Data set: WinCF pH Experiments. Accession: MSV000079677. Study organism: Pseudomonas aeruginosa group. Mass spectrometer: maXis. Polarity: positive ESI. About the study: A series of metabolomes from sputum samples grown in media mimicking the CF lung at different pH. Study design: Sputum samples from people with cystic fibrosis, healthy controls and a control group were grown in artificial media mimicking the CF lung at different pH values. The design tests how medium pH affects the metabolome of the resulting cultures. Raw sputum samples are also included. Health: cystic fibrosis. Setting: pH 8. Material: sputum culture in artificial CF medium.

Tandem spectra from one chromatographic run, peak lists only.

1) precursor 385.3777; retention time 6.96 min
# mz|I
50.0391|11
96.0846|10
121.0652|10
125.0006|11
130.1212|12
142.0888|20
287.3216|11
324.3279|100
325.3266|32
367.3392|11

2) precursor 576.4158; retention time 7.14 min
# mz|I
163.1124|31
176.1212|32
184.0735|49
184.9420|26
270.3174|60
279.1526|26
291.2285|33
319.2158|40
492.3140|34
576.4156|100

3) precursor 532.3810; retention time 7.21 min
# mz|I
104.1069|32
105.1106|11
109.1067|10
184.0741|14
195.1627|11
271.1674|10
275.1689|12
384.9644|11
473.3014|100
474.3048|35

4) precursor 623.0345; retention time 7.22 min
# mz|I
102.0671|42
133.0881|35
197.2370|44
321.3009|35
439.4151|38
443.2528|51
540.0069|100
558.0145|37
621.3010|39
623.0368|92

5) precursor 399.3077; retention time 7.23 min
# mz|I
119.0865|17
135.0782|9
139.1145|19
184.0733|14
311.1983|9
331.2133|22
335.2519|10
339.2269|24
355.2177|9
399.3063|100

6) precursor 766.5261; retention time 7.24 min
# mz|I
133.0948|6
184.0740|100
185.0784|15
186.0774|11
217.0950|6
467.3679|15
468.3702|7
505.3441|8
507.4017|8
607.4906|7

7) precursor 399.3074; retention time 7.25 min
# mz|I
147.1201|6
163.0198|6
171.1265|6
179.1013|6
184.0726|11
222.0489|6
313.2055|7
339.2259|9
357.2276|7
399.3082|100

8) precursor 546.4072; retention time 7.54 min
# mz|I
148.9315|20
194.9986|21
195.1263|19
237.0997|21
271.3175|24
274.9936|21
399.3026|23
431.2195|20
485.2914|19
546.4091|100

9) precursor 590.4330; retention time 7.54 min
# mz|I
104.1095|76
135.1158|66
151.1472|63
301.2708|75
339.2487|74
413.2731|66
414.3002|68
419.3160|64
497.0667|81
590.4257|100

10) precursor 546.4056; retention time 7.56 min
# mz|I
121.0652|14
140.1431|13
184.0699|17
198.0414|14
213.1619|13
266.1884|19
266.9414|14
279.1161|21
291.1958|15
546.4057|100

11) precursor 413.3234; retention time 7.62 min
# mz|I
102.0589|9
124.9984|14
135.1134|9
138.1361|9
142.9478|9
172.9531|13
217.1105|9
321.2255|9
337.2089|9
413.3239|100

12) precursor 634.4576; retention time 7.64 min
# mz|I
109.0982|41
223.1046|35
286.2974|32
301.3019|34
336.2131|29
378.2694|32
380.2881|49
382.9033|28
395.3168|30
634.4641|100

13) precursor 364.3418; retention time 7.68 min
# mz|I
95.0875|82
109.1021|81
119.0135|65
140.1429|69
171.1133|100
178.9947|70
264.2652|66
294.3175|75
309.2685|64
337.1792|65

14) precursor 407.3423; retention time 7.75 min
# mz|I
98.9878|4
124.0799|4
182.0803|3
184.0724|11
264.2692|6
289.2180|3
293.2445|4
327.0764|3
329.2838|3
407.3416|100

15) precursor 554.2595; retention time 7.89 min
# mz|I
133.0827|12
177.1036|12
263.1226|11
357.2672|17
410.3706|18
411.3553|11
419.1861|31
456.3067|11
551.4020|11
554.2604|100

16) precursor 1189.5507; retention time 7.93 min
# mz|I
204.0867|15
368.1816|11
531.2752|11
532.2973|12
550.3800|17
551.3933|10
553.2538|100
554.2577|61
555.2623|12
840.5250|11

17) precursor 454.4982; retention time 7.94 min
# mz|I
112.1168|15
121.0674|11
163.0160|10
176.1528|14
211.1006|11
226.2519|16
240.2627|18
283.3141|12
436.4825|15
454.4979|100

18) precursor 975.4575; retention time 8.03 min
# mz|I
339.2916|49
366.1385|49
637.3049|100
638.3087|39
654.3314|55
655.3385|33
659.2870|95
660.2885|41
660.3447|35
661.2943|26

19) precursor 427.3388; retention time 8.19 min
# mz|I
113.0701|8
177.0509|9
248.1867|11
265.2649|8
271.1700|9
286.1569|9
296.3264|8
338.3924|8
339.2266|7
427.3378|100

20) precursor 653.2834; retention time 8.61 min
# mz|I
175.0187|15
329.0965|22
385.1642|14
409.0667|16
541.1583|38
542.1605|14
597.2203|100
598.2230|28
599.2249|12
653.2844|36

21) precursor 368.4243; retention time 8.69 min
# mz|I
125.0028|10
151.1129|8
174.1115|8
213.1096|8
229.1664|10
230.1454|9
324.3321|8
345.2278|8
349.6517|8
368.4234|100

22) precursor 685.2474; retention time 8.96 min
# mz|I
123.1186|13
144.0670|13
153.0963|11
175.1518|10
184.0756|23
197.0469|11
310.3046|11
482.5324|15
682.1866|11
685.2495|100

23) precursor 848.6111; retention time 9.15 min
# mz|I
184.0739|100
250.2528|53
268.2645|20
455.7399|22
489.4960|24
506.4953|95
507.4968|72
508.5032|19
510.5544|28
522.5991|36

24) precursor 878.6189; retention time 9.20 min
# mz|I
184.0737|19
264.2695|36
518.4942|24
519.4930|15
522.5915|21
536.5020|100
537.5086|27
538.5078|20
538.5935|18
539.5934|17

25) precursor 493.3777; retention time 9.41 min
# mz|I
135.1192|16
219.1733|10
405.3254|70
406.3256|24
406.3761|13
433.3227|100
434.3225|25
451.3345|98
452.3356|23
453.3442|11

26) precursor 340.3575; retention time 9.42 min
# mz|I
105.0302|4
110.1054|4
130.1258|5
145.1403|4
155.0850|4
172.1735|4
226.2570|4
229.0041|5
268.2975|4
340.3566|100

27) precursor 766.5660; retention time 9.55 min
# mz|I
164.0068|7
184.0731|100
185.0760|19
186.0763|9
331.2782|6
510.5679|7
511.5625|7
625.5192|13
764.6133|8
766.5585|7

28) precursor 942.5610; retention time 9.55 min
# mz|I
118.0874|11
149.0262|10
510.5584|100
511.5648|27
512.5649|15
522.5956|61
523.6068|17
533.4321|12
756.5549|10
942.5655|14

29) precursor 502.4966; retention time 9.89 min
# mz|I
135.1182|10
147.1204|11
156.1440|12
167.9331|10
219.2060|11
418.2548|12
482.5547|10
499.4205|13
500.5246|42
502.4926|100

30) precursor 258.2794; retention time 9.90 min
# mz|I
107.0608|9
108.0792|8
147.0676|24
148.9754|9
155.0703|8
175.0624|100
176.0667|18
186.0550|33
202.1044|10
215.1314|10

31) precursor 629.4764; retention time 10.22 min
# mz|I
133.0906|26
264.2676|25
283.2849|12
286.3154|12
295.2267|14
333.1270|11
349.2330|14
370.2606|11
373.2385|14
629.4756|100

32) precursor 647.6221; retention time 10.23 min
# mz|I
231.0759|12
252.2650|34
262.2520|58
263.2545|15
264.2694|100
264.2985|16
265.2769|26
280.2695|13
282.2806|34
283.3270|12

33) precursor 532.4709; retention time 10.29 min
# mz|I
109.0279|26
249.1153|28
284.2947|28
297.1355|25
327.2287|29
338.3460|31
371.1714|26
384.3294|27
530.4861|33
532.4671|100

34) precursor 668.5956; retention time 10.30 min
# mz|I
130.0490|15
133.0882|14
159.0914|17
367.2870|14
395.2429|19
483.3506|19
510.5696|18
511.5643|15
645.1888|18
668.6003|100

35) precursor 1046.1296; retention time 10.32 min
# mz|I
508.5356|3
510.5620|100
511.5645|32
512.5660|10

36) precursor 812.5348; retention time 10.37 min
# mz|I
115.1106|21
146.9796|16
173.1531|14
184.0766|100
207.9988|86
276.1590|27
277.2101|15
511.5644|15
553.5105|14
746.5170|25

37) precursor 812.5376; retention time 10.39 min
# mz|I
146.9822|26
166.1020|20
173.1876|16
184.0734|77
207.9978|100
264.2796|16
277.2077|22
466.5340|19
467.5362|16
810.5859|17

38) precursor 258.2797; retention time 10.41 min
# mz|I
99.0990|9
107.0733|9
121.0874|10
130.0678|12
147.0680|13
175.0641|100
188.0710|30
207.0630|9
216.1273|10
221.0998|9

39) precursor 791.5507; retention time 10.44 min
# mz|I
164.0099|38
184.0737|100
260.1647|37
466.5338|39
467.5327|24
510.5597|49
536.5731|55
605.5487|35
649.5161|25
788.6082|26

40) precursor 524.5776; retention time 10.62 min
# mz|I
238.2517|15
250.2528|100
250.2867|13
251.2529|28
252.2631|14
264.2661|21
268.2711|15
466.5300|17
522.5995|68
524.5753|55

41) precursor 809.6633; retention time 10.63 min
# mz|I
153.1678|16
184.0736|100
186.0795|11
207.9985|32
315.1736|11
361.2740|11
478.2506|11
627.5134|12
667.5332|11
809.6653|44

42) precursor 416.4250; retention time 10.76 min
# mz|I
98.0549|12
139.0795|10
157.0844|12
254.1475|11
311.1987|12
336.1738|11
358.1558|10
359.2249|14
409.2510|10
416.4250|100

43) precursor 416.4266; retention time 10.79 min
# mz|I
111.1175|9
195.0963|9
197.1171|10
217.1335|9
263.2688|9
369.2781|9
369.3354|12
371.2747|9
399.1846|11
416.4242|100

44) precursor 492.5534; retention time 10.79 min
# mz|I
181.1320|32
240.2713|45
254.2819|70
258.2788|30
268.3053|31
270.3140|34
282.3152|37
286.3062|31
490.5204|37
492.5526|100

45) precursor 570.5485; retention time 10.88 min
# mz|I
123.1105|14
282.2778|18
282.3234|14
283.2649|14
286.3196|14
311.2953|100
312.2982|34
465.5226|15
567.6213|16
568.5704|17

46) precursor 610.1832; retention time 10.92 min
# mz|I
167.0540|15
221.0824|27
239.0932|36
285.0100|36
299.0633|18
355.0688|100
356.0666|18
357.0674|34
400.9808|15
415.0395|15

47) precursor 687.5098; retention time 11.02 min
# mz|I
133.0855|18
147.0498|17
261.1696|17
301.2121|28
520.5511|19
560.4985|65
561.5097|24
599.3485|18
619.5254|55
685.4338|100

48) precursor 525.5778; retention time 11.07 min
# mz|I
254.2853|18
268.2972|30
272.2928|23
282.3149|100
283.3236|17
286.3081|20
464.5251|21
522.5953|21
523.6001|63
525.5773|94

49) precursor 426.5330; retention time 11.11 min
# mz|I
127.1339|29
148.1166|30
198.2502|99
202.2479|46
212.2718|44
220.1770|30
227.2862|66
258.3176|100
361.0610|34
424.5126|39

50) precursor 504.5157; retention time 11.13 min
# mz|I
111.0945|9
135.1162|12
148.0891|10
256.2634|18
264.2677|10
270.3163|15
284.2923|15
459.1326|9
490.5377|12
504.5148|100

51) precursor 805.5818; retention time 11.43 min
# mz|I
184.0783|12
205.1108|12
240.2014|12
494.5629|100
495.5710|37
496.5743|15
510.5588|12
522.5607|31
803.7957|11
805.5778|58

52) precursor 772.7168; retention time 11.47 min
# mz|I
119.0897|8
184.0725|11
239.9180|7
392.3036|6
494.5676|100
495.5699|43
496.5714|13
703.6337|8
711.5228|7
770.6780|8

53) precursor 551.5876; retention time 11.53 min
# mz|I
252.2665|25
264.2685|100
265.2713|30
278.2871|13
282.2789|27
283.2825|15
296.3273|14
492.5498|30
493.5507|9
494.5615|16

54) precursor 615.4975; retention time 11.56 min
# mz|I
97.0731|12
132.9848|17
165.1141|17
281.2458|12
380.3061|12
494.5609|13
597.5261|14
612.6415|20
613.6433|20
615.4927|100

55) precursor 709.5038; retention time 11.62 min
# mz|I
184.0711|20
184.1167|14
283.2602|19
494.5709|46
495.5708|24
641.5147|100
642.5090|41
643.5579|14
644.5187|18
645.5461|14

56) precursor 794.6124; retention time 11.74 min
# mz|I
147.1180|15
265.1877|14
482.5312|15
494.5690|58
495.5712|34
496.5724|16
511.5645|14
524.5729|16
660.5903|15
794.6137|100

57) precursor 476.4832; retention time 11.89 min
# mz|I
133.0698|13
166.1006|13
279.1433|13
283.0458|12
343.2225|16
363.1841|13
367.1801|14
474.4029|13
474.4774|16
476.4822|100

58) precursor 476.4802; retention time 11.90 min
# mz|I
121.1069|16
124.0856|14
126.1412|14
177.1146|14
217.0775|14
237.1152|15
273.1708|14
365.2206|15
396.6937|15
476.4860|100

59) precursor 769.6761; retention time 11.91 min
# mz|I
164.0117|36
175.0018|15
184.0762|22
228.9996|19
494.5661|100
495.5630|26
629.5509|15
766.6634|14
766.8176|21
769.6776|45

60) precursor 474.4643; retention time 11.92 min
# mz|I
107.0627|64
162.9931|74
194.0919|100
278.0677|97
290.1385|67
333.1658|69
353.2141|74
358.2565|92
427.3040|65
432.4174|68
